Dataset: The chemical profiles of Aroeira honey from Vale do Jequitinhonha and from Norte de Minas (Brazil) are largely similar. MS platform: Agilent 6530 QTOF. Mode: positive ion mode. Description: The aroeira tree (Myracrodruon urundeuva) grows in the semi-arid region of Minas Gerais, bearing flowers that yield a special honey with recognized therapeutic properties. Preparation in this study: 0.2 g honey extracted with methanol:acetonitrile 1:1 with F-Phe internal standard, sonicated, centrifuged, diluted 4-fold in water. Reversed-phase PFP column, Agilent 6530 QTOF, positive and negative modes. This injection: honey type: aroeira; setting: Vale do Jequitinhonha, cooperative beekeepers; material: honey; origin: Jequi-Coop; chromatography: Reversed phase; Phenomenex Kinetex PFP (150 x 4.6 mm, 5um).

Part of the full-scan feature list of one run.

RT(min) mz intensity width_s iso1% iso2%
5.71 320.113 5.6e3 6 25 -
5.73 174.054 2.8e4 5 11 -
5.78 383.144 1.1e4 5 19 -
5.80 232.154 2.2e4 27 - -
5.80 250.165 9.8e3 24 - -
5.82 106.065 9.0e3 3 15 -
5.83 302.144 7.0e3 5 - -
5.85 140.070 7.1e3 5 - -
5.94 160.075 9.5e3 4 15 -
5.94 121.051 8.3e3 34 - -
6.03 149.023 8.0e4 5 8 1
6.03 301.141 4.6e4 5 19 3
6.03 106.065 6.6e3 4 15 -
6.04 922.009 2.6e4 10 21 -
6.23 106.065 9.9e3 3 9 -
6.25 246.112 7.7e3 4 19 -
6.26 310.129 1.8e5 5 17 3
6.26 292.118 6.1e4 5 17 3
6.26 350.121 1.1e4 6 - -
6.28 130.065 1.0e4 5 - -
6.29 160.075 1.3e5 4 11 -
6.30 132.081 5.6e3 5 - -
6.38 174.149 3.0e5 5 9 1
6.38 409.197 2.1e4 4 26 5
6.50 372.103 6.5e3 17 - -
6.53 246.112 6.4e3 15 - -
6.54 132.080 1.9e4 13 14 -
6.55 310.131 1.2e6 17 29 4
6.55 328.139 5.3e5 14 16 3
6.55 292.118 1.1e5 14 17 -
6.55 282.133 3.3e4 14 16 -
6.55 178.086 2.2e4 12 14 -
6.55 699.231 5.7e3 10 - -
6.55 264.123 7.9e4 14 16 2
6.55 693.217 9.0e3 10 - -
6.55 208.096 6.5e3 14 - -
6.56 161.068 1.3e4 14 - -
6.57 106.065 5.8e3 3 - -
6.61 350.121 3.1e5 11 16 3
6.61 366.093 1.8e4 13 19 11
6.61 102.047 5.8e3 6 - -
6.62 120.089 1.2e6 3 - -
6.62 103.054 5.7e5 6 10 -
6.62 121.084 5.0e5 5 4 -
6.62 107.049 2.4e5 5 8 1
6.62 166.086 1.3e5 6 10 -
6.62 131.049 1.2e5 5 10 1
6.62 490.192 7.0e4 9 24 6
6.62 149.059 3.2e4 6 12 -
6.62 105.069 2.9e4 6 - -
6.62 472.181 2.7e4 10 23 6
6.62 105.045 1.8e4 6 11 -
6.62 369.112 1.5e4 4 20 4
6.62 118.065 1.3e4 6 - -
6.62 204.033 9.2e3 7 15 -
6.63 119.072 2.7e4 6 - -
6.63 512.173 2.7e4 7 26 6
6.63 531.165 1.3e4 6 31 8
6.63 534.189 9.3e3 4 32 -
6.63 210.050 5.6e3 5 - -
6.63 520.203 5.5e3 4 32 -
6.69 302.113 6.8e3 4 - -
6.70 320.125 5.5e3 5 - -
6.74 242.099 6.3e3 4 16 -
6.76 189.065 1.0e4 4 - -
6.77 393.201 6.3e3 3 28 -
6.78 389.178 7.8e3 5 20 -
6.85 302.113 4.4e4 4 21 3
6.85 320.124 2.6e4 4 19 4
6.85 110.071 6.5e3 4 - -
6.87 242.942 5.4e3 285 - -
6.87 191.117 7.1e3 4 - -
6.88 130.065 9.3e3 7 18 -
6.88 106.065 5.9e3 8 - -
6.89 132.044 7.0e3 5 - -
6.90 266.139 3.8e4 4 14 -
6.90 280.118 1.5e4 8 16 -
6.90 284.149 1.4e4 4 17 -
6.90 175.086 1.0e4 12 11 -
6.90 367.149 6.3e3 4 - -
6.90 298.128 5.4e3 7 23 -
6.94 160.075 9.1e3 8 - -
6.96 389.178 2.1e4 4 20 5
7.00 922.010 1.7e4 8 - -
7.04 203.052 5.9e3 109 - -
7.05 121.051 8.9e3 17 - -
7.08 335.123 1.6e4 4 23 5
7.11 178.086 1.6e4 5 12 -
7.11 289.154 7.9e3 4 25 -
7.11 132.080 7.2e3 5 14 -
7.14 105.070 2.2e5 4 9 1
7.14 122.096 2.0e4 6 12 -
7.15 103.054 1.4e4 5 - -
7.17 331.129 1.0e4 4 22 -
7.17 349.140 7.5e3 4 - -
7.17 276.123 5.7e3 3 21 -
7.20 284.149 5.8e4 18 - -
7.22 266.139 1.3e5 17 16 3
7.23 285.152 9.5e3 19 - -
7.25 173.107 6.1e3 4 - -
7.25 227.125 2.6e4 5 11 -
7.27 121.062 1.0e4 3 - -
7.28 148.075 1.9e4 4 11 -
7.32 160.075 8.3e3 4 9 -
7.33 125.039 1.9e4 4 11 -
7.33 106.065 8.6e3 4 - -
7.33 184.076 7.4e3 4 20 -
7.34 138.071 1.7e5 4 9 1
7.34 170.081 1.9e4 4 8 -
7.34 121.046 1.6e4 5 10 -
7.34 118.065 1.1e4 5 11 -
7.34 124.075 5.6e3 5 - -
7.36 263.125 3.2e4 4 15 -
7.36 153.091 3.2e4 4 11 -
7.36 223.133 1.0e4 5 19 -
7.42 428.181 7.9e3 4 23 -
7.43 121.064 6.1e3 3 - -
7.45 121.056 6.4e3 4 - -
7.47 158.060 8.2e3 5 - -
7.47 216.102 1.3e4 4 25 -
7.47 176.106 8.4e3 5 17 -
7.52 106.065 7.5e3 3 - -
7.55 322.201 6.3e3 5 21 -
7.56 220.133 7.7e3 4 - -
7.56 373.184 6.3e3 4 26 -
7.57 309.098 6.1e3 4 - -
7.58 529.153 2.9e4 4 24 6
7.58 367.100 6.3e3 5 22 -
7.58 121.061 1.1e4 3 - -
7.59 520.202 1.0e4 8 26 8
7.62 136.075 6.1e3 3 - -
7.63 121.051 7.5e3 19 - -
7.69 300.180 9.0e3 4 28 -
7.70 380.132 1.4e4 9 - -
7.71 340.139 2.4e5 10 16 3
7.71 358.150 1.2e5 11 18 4
7.71 165.102 6.9e3 4 13 -
7.71 179.070 6.6e3 10 - -
7.72 322.128 9.2e3 11 - -
7.73 105.070 1.3e4 5 - -
7.73 121.064 5.4e3 14 13 -
7.74 220.133 2.1e4 6 14 -
7.74 294.133 7.6e3 10 21 -
7.74 367.100 6.3e3 10 17 -
7.75 162.054 1.2e4 4 10 -
7.78 261.131 1.5e4 12 13 -
7.79 360.106 8.0e3 5 32 -
7.85 227.125 1.0e4 5 11 -
7.85 130.065 8.3e3 5 13 -
7.87 157.076 7.0e3 4 16 9
7.91 319.129 5.6e3 17 - -
7.95 327.134 9.9e3 4 33 -
7.95 106.066 5.9e3 5 - -
7.96 161.059 5.4e4 4 10 1
7.96 196.096 2.9e4 4 13 -
7.96 105.069 1.9e4 4 - -
7.96 123.080 8.4e3 4 15 -
7.97 137.059 4.3e5 4 8 1
7.97 150.091 4.2e5 4 10 1
7.97 179.070 2.7e5 4 11 1
7.97 133.064 1.3e5 4 13 -
7.97 109.064 7.7e4 4 11 -
7.97 135.079 6.3e4 4 10 -
7.97 121.064 2.5e4 4 10 -
7.97 118.065 2.3e4 4 - -
7.97 119.072 1.1e4 4 - -
7.97 367.149 9.6e3 7 21 12
7.97 103.054 8.7e3 4 15 -
7.97 349.139 8.6e3 7 22 -
7.97 118.041 8.5e3 4 - -
7.97 108.056 5.8e3 4 - -
7.97 240.062 5.5e3 4 - -
7.99 323.160 6.3e3 4 - -
8.01 337.139 8.4e3 21 - -
8.01 254.092 7.1e3 3 - -
8.04 529.153 1.8e4 4 24 7
8.04 272.092 8.5e3 4 26 -
8.06 529.202 5.5e3 12 32 -
8.11 367.100 8.3e3 8 - -
8.12 132.044 7.7e3 4 - -
8.15 121.050 7.5e3 31 13 -
8.16 245.098 5.5e3 14 - -
8.17 149.023 6.3e4 6 10 1
8.17 301.141 4.4e4 6 22 4
8.17 922.010 2.0e4 10 - -
8.17 106.064 8.2e3 3 - -
8.18 201.102 7.6e3 4 17 -
8.18 327.134 6.8e3 5 25 -
8.22 371.167 6.4e3 4 22 -
8.24 389.178 1.7e4 4 17 -
8.25 389.131 1.3e4 7 21 -
8.26 367.150 1.5e5 7 20 3
8.26 349.139 1.4e5 7 19 3
8.26 331.129 6.2e3 11 - -
8.27 188.070 1.0e4 7 15 -
8.27 144.080 8.4e3 16 16 -
8.28 229.097 1.6e4 7 - -
8.28 303.135 6.2e3 7 23 -
8.28 321.144 5.6e3 8 26 -
8.29 299.102 2.0e4 4 20 -
8.29 190.122 8.4e3 5 15 -
8.31 323.160 2.8e4 12 19 3
8.35 265.108 1.8e4 4 21 -
8.38 345.144 1.3e4 4 23 -
8.39 106.065 8.9e3 3 - -
8.43 305.154 2.8e4 8 17 -
8.44 227.125 1.4e4 4 12 -
8.46 190.122 8.1e3 4 22 -
8.49 371.168 1.3e4 4 - -
8.49 317.113 8.3e3 6 23 -
8.50 319.129 1.9e4 4 18 -
8.52 299.102 1.1e4 4 23 -
8.52 389.177 7.6e3 14 20 -
8.53 325.118 7.1e3 4 22 -
8.54 331.129 6.5e3 6 - -
8.55 106.065 6.0e3 4 - -
8.59 146.059 2.4e5 4 10 1
8.59 144.080 2.3e5 4 11 -
8.59 170.059 4.9e4 4 14 2
8.59 143.072 4.3e4 4 - -
8.59 142.065 2.2e4 4 - -
8.59 205.096 1.9e4 4 20 -
8.59 345.145 1.8e4 4 20 -
8.59 160.076 1.0e4 4 - -
8.59 115.054 1.0e4 5 - -
8.59 190.122 7.6e3 4 23 -
8.59 249.061 6.0e3 6 20 -
8.59 227.079 5.7e3 6 - -
8.60 188.071 8.1e5 4 13 1
8.60 159.091 8.4e4 4 12 -
8.60 132.080 7.7e4 4 12 -
8.60 118.064 7.4e4 4 9 -
8.60 130.064 2.7e4 4 16 -
8.60 117.059 1.4e4 4 - -
8.60 243.044 8.4e3 5 15 -
8.60 289.118 6.1e3 4 - -
8.60 373.183 7.2e3 4 20 -
8.62 120.080 9.6e3 5 13 -
8.64 227.125 1.2e4 4 16 -
8.65 353.121 1.6e4 5 21 -
8.66 317.113 1.1e4 4 19 -
8.66 384.155 1.5e4 4 - -
8.66 331.129 1.3e4 5 24 -
8.66 324.135 1.1e4 4 25 -
8.69 121.051 7.0e3 13 10 -
8.73 259.108 9.3e3 4 - -
8.74 289.118 1.2e5 4 17 3
8.76 106.065 8.0e3 5 - -
8.78 293.099 1.5e4 4 18 -
8.79 266.128 7.3e3 4 - -
8.82 371.167 3.0e4 6 19 -
8.83 227.125 7.1e4 4 11 -
8.84 425.147 1.2e4 3 22 -
8.86 188.985 7.1e3 6 10 -
8.86 159.041 5.8e3 5 15 -
8.87 137.059 1.4e5 5 9 1
8.87 109.064 8.4e4 5 10 -
8.87 165.054 7.9e4 5 10 1
8.87 585.128 3.6e4 4 32 10
8.87 249.007 2.6e4 6 11 4
8.87 385.059 2.5e4 5 21 7
8.87 187.036 2.3e4 5 12 -
8.87 227.028 1.6e4 6 10 -
8.87 221.012 1.2e4 7 13 -
8.87 184.028 1.2e4 5 23 -
8.87 170.030 1.1e4 4 16 -
8.87 233.029 1.1e4 7 24 26
8.87 567.118 1.0e4 4 35 -
8.87 401.031 6.8e3 4 19 -
8.87 264.979 5.5e3 5 - -
8.87 102.004 1.2e4 5 - -
8.87 413.266 8.2e3 11 34 -
8.87 236.984 6.5e3 4 13 41
8.87 373.182 5.8e3 4 20 -
8.88 144.995 7.2e3 8 - -
8.88 121.063 7.0e3 12 - -
8.89 499.142 6.7e3 4 26 -
8.91 144.080 9.6e4 4 12 -
8.91 303.134 5.3e4 4 20 -
8.91 132.080 3.1e4 4 13 -
8.91 289.125 1.5e4 6 - -
8.91 285.122 7.5e3 4 18 -
8.93 130.064 6.5e3 4 - -
8.96 133.064 5.6e3 4 11 -
8.97 349.183 2.5e4 4 18 -
8.98 146.060 9.0e5 5 11 1
9.00 211.129 4.2e4 4 13 -
9.00 273.100 8.3e3 4 - -
9.03 227.125 1.1e4 5 - -
9.03 130.158 5.0e4 14 12 -
9.03 209.114 7.4e3 4 15 -
9.07 106.064 7.2e3 4 - -
9.09 303.133 5.5e4 4 18 -
9.10 285.123 6.7e3 5 19 -
9.12 121.050 5.6e3 7 - -
9.16 373.182 9.6e3 5 22 -
9.16 244.096 9.0e3 5 - -
9.17 227.125 1.4e4 4 11 -
9.17 195.156 7.0e3 5 16 -
9.18 247.094 6.7e3 5 - -
9.19 211.130 1.9e5 5 11 1
9.19 461.242 4.1e4 4 27 5
9.19 153.127 2.1e4 4 10 -
9.19 190.111 1.5e4 4 30 -
9.19 257.123 1.3e4 6 - -
9.19 127.006 1.0e4 4 - -
9.19 321.031 7.6e3 4 - -
9.19 181.105 7.1e3 4 - -
9.19 323.028 6.2e3 4 - -
9.20 451.213 1.5e5 4 21 33
9.20 273.100 4.7e4 4 14 -
9.20 135.116 2.2e4 5 14 -
9.20 263.071 1.8e4 4 13 34
9.20 209.084 1.4e4 4 13 -
9.20 467.187 1.2e4 4 21 34
9.20 513.212 1.1e4 4 22 -
9.20 107.084 9.7e3 6 - -
9.20 445.264 7.2e3 5 42 22
9.20 325.072 6.7e3 4 13 -
9.20 255.090 6.3e3 5 14 -
9.20 455.209 5.7e3 4 20 26
9.20 435.235 2.3e4 5 36 52
9.23 229.096 1.0e4 4 - -
9.25 225.109 3.3e4 4 12 -
9.26 301.138 3.5e4 14 19 -
9.26 106.065 7.4e3 4 - -
9.27 144.065 5.6e3 3 - -
9.29 209.114 2.7e4 4 17 -
9.35 144.080 1.9e4 4 12 -
9.35 194.973 7.8e3 5 - -
9.36 399.041 7.5e3 4 - -
9.36 265.002 6.7e3 4 16 -
9.36 107.049 6.3e3 4 16 -
9.36 135.043 1.1e5 5 9 -
9.36 225.013 1.5e4 5 16 -
9.36 218.996 8.8e3 5 10 -
9.37 379.100 6.0e3 4 32 -
9.39 273.123 7.9e3 5 22 -
9.41 106.065 5.6e3 3 - -
9.41 393.209 2.4e4 4 19 3
9.45 323.110 1.8e4 4 17 -
9.46 333.151 2.0e4 5 13 9
9.46 176.070 7.2e3 4 9 -
9.47 287.138 2.4e4 4 22 -
9.49 409.183 1.4e4 4 23 -
9.50 302.134 5.6e3 5 - -
9.51 272.091 2.8e4 4 30 -
9.51 106.064 5.6e3 5 - -
9.57 323.110 1.6e4 4 22 -
9.58 144.043 3.6e4 4 10 -
9.58 190.049 1.7e4 4 12 -
9.60 301.129 2.4e4 20 - -
9.62 144.080 4.5e4 4 11 -
9.63 146.059 1.0e4 4 16 -
9.63 457.196 8.8e3 13 30 8
9.66 283.107 2.4e4 41 - -
9.66 121.063 2.0e4 14 - -
9.67 144.173 2.6e4 12 12 -
9.68 171.090 8.9e3 4 12 -
9.68 199.086 9.2e3 4 13 -
9.69 195.063 6.5e3 5 - -
9.70 309.122 3.0e4 4 22 -
9.71 169.075 1.4e5 4 12 -
9.73 351.104 4.1e4 10 18 4
9.76 513.157 5.8e3 4 26 -
9.79 371.166 1.3e4 4 13 -
9.79 437.234 2.1e4 4 24 5
9.79 106.064 9.4e3 4 - -
9.80 149.022 5.5e4 7 - -
9.80 922.010 1.8e4 12 23 5
9.81 243.112 8.9e3 4 20 -
9.81 302.139 7.5e3 4 - -
9.83 384.155 2.0e4 4 29 6
9.83 324.133 7.4e3 4 22 -
9.86 457.196 1.1e4 4 35 11
9.88 339.133 5.5e4 4 25 5
9.91 131.084 7.0e3 4 - -
9.91 149.095 6.0e3 5 - -
9.92 377.177 1.3e4 4 23 -
9.92 174.054 1.2e4 5 - -
9.92 209.116 1.1e4 5 15 -
9.92 499.142 9.9e3 4 27 -
9.93 249.108 1.8e4 5 18 -
9.95 337.088 6.0e3 4 16 -
9.99 295.143 4.1e4 4 20 -
10.00 324.122 2.2e4 4 18 5
10.00 158.058 1.4e4 5 - -
10.00 159.065 7.4e3 5 - -
10.00 307.142 7.4e3 5 25 -
10.01 130.064 7.5e3 14 12 -
10.02 317.119 1.1e4 4 17 -
10.06 170.056 2.5e4 4 13 -
10.06 179.069 6.6e3 4 21 -
10.07 121.063 1.7e4 6 12 -
10.07 271.085 1.1e4 4 18 -
10.07 397.138 1.1e4 4 28 -
10.07 209.113 6.0e3 4 - -
10.09 355.171 8.8e3 5 25 -
10.09 352.107 6.5e3 8 22 -
10.10 194.080 8.5e3 4 14 -
